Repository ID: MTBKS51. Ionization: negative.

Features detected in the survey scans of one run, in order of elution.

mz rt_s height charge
162.975 522 1.0e1 -
162.839 523 3.2e1 -
125.873 523 3.5e1 -
159.870 524 1.7e1 -
164.833 524 1.2e1 -
178.979 524 9.1e0 -
199.803 525 1.7e1 -
511.244 526 9.1e0 -
207.838 527 1.1e1 -
127.869 528 2.3e1 -
174.830 528 1.2e1 -
447.126 528 1.7e1 -
100.938 528 7.1e0 -
162.839 529 3.2e1 -
101.935 529 1.1e1 -
205.841 529 9.1e0 -
161.860 529 1.4e1 -
117.926 529 1.4e1 -
178.971 529 8.1e0 -
576.093 529 6.3e0 -
137.007 530 4.4e1 -
195.812 530 3.0e1 -
160.841 530 3.0e1 -
102.947 530 2.4e1 -
146.935 530 1.4e1 -
197.808 531 3.9e1 -
134.888 531 1.8e1 -
141.870 531 1.2e1 -
125.872 532 3.1e1 -
127.870 533 2.9e1 -
349.162 533 9.1e0 -
138.868 533 7.1e0 -
164.839 533 1.3e1 -
134.987 533 1.0e1 -
151.878 533 8.1e0 -
183.017 534 1.4e1 -
177.841 534 7.1e0 -
178.836 534 6.1e0 -
161.870 534 1.6e1 -
141.867 535 1.3e1 -
512.024 536 4.5e1 -
168.834 536 2.8e1 -
117.929 536 1.8e1 -
178.860 536 9.8e0 -
510.026 536 6.0e1 -
520.057 536 4.9e1 -
618.058 536 7.1e0 -
178.977 536 7.1e0 -
824.251 537 2.3e1 -
648.037 537 1.0e1 -
825.274 537 9.1e0 -
145.934 537 9.1e0 -
532.091 538 1.7e1 -
125.924 538 6.9e0 -
502.087 541 1.2e1 -
170.834 542 4.8e1 -
159.864 542 9.8e0 -
134.985 542 9.1e0 -
633.008 543 8.1e0 -
115.919 543 3.3e1 -
103.918 543 1.4e1 -
520.062 544 4.4e1 -
293.172 544 3.7e1 -
522.062 544 1.3e1 -
678.003 544 1.1e1 -
176.827 544 9.1e0 -
236.103 545 7.0e1 1
501.126 545 1.9e1 -
134.891 545 1.5e1 -
220.142 545 8.1e0 -
630.005 545 8.1e0 -
174.830 545 2.5e1 -
528.085 545 2.0e1 -
501.135 545 1.8e1 -
101.938 545 9.6e0 -
221.157 546 3.5e1 -
117.928 546 2.8e1 -
159.872 546 1.8e1 -
824.240 546 1.2e1 -
100.931 546 2.0e1 -
127.865 546 1.6e1 -
183.013 546 1.5e1 -
168.837 547 4.0e1 -
162.983 547 8.1e0 -
103.918 547 8.4e0 -
164.842 548 7.1e0 -
122.893 548 7.1e0 -
141.864 548 7.0e0 -
556.005 548 1.6e1 -
145.933 548 1.1e1 -
486.084 548 8.1e0 -
473.151 548 6.1e0 -
676.041 548 6.1e0 -
125.874 549 3.3e1 1
125.920 550 7.1e0 -
647.013 551 1.6e1 -
522.063 551 1.6e1 -
163.867 551 1.5e1 -
134.891 551 1.3e1 -
136.876 552 1.3e1 -
293.172 552 3.4e1 -
123.899 553 1.0e1 -
393.187 554 1.0e1 -
117.927 554 1.7e1 -
236.105 555 7.1e1 -
159.870 555 1.7e1 -
141.869 555 1.5e1 -
178.979 555 7.1e0 -
103.921 555 1.1e1 -
127.870 556 2.3e1 -
100.931 556 1.3e1 -
183.010 556 1.3e1 -
136.865 556 8.2e0 -
145.927 556 8.1e0 -
199.854 556 8.1e0 -
197.810 557 4.1e1 -
172.830 558 5.1e1 -
115.921 558 3.3e1 -
100.935 558 1.1e1 -
556.010 558 1.2e1 -
178.859 558 8.1e0 -
195.809 559 3.5e1 -
146.938 559 1.2e1 -
164.834 559 9.3e0 -
168.834 560 3.0e1 -
528.082 560 2.1e1 -
118.920 560 8.1e0 -
134.984 560 9.1e0 -
510.029 561 3.6e1 -
178.975 561 8.8e0 -
143.866 561 1.2e1 -
180.858 562 1.0e1 -
183.013 562 1.6e1 -
438.091 562 6.1e0 -
368.971 563 2.8e1 -
102.948 563 2.2e1 -
141.866 564 1.2e1 -
176.833 564 1.0e1 -
438.084 564 7.1e0 -
293.172 564 2.1e1 -
100.932 564 1.2e1 -
236.104 565 4.9e1 -
115.919 565 4.1e1 -
125.872 565 3.9e1 -
174.825 565 2.5e1 -
159.874 565 1.1e1 -
151.875 565 7.1e0 -
199.807 567 3.1e1 -
145.927 567 1.2e1 -
143.865 567 1.2e1 -
100.936 567 1.2e1 -
162.841 568 4.0e1 -
161.867 568 1.7e1 -
136.874 568 1.2e1 -
102.944 568 2.2e1 -
103.918 568 1.3e1 -
162.982 568 1.0e1 -
173.868 569 7.4e0 -
127.871 569 3.0e1 -
164.840 569 1.4e1 -
151.883 569 6.1e0 -
293.180 570 2.9e1 -
162.837 570 3.6e1 -
127.866 570 2.1e1 -
114.926 570 7.1e0 -
368.972 572 2.9e1 -
197.807 573 6.8e1 -
141.865 573 1.9e1 -
195.808 574 5.0e1 -
138.871 575 1.1e1 -
176.825 575 8.1e0 -
135.903 575 7.1e0 -
199.804 576 2.6e1 -
405.263 576 7.1e0 -
100.929 576 1.8e1 -
118.993 577 8.1e0 -
168.836 578 3.2e1 -
172.833 578 3.1e1 -
161.863 578 1.9e1 -
143.866 578 1.2e1 -
122.892 578 9.1e0 -
162.980 579 1.3e1 -
125.873 581 3.9e1 -
159.864 581 1.6e1 -
103.918 581 1.2e1 -
137.005 582 3.2e1 -
183.016 582 1.3e1 -
208.837 582 7.1e0 -
195.812 583 4.8e1 -
368.975 583 2.7e1 -
206.979 584 8.9e0 -
168.984 584 7.1e0 -
114.938 585 8.1e0 -
187.844 585 6.1e0 -
134.895 585 1.3e1 -
135.902 585 9.1e0 -
180.863 585 8.4e0 -
182.860 586 7.1e0 -
168.838 587 3.4e1 -
168.988 587 1.0e1 -
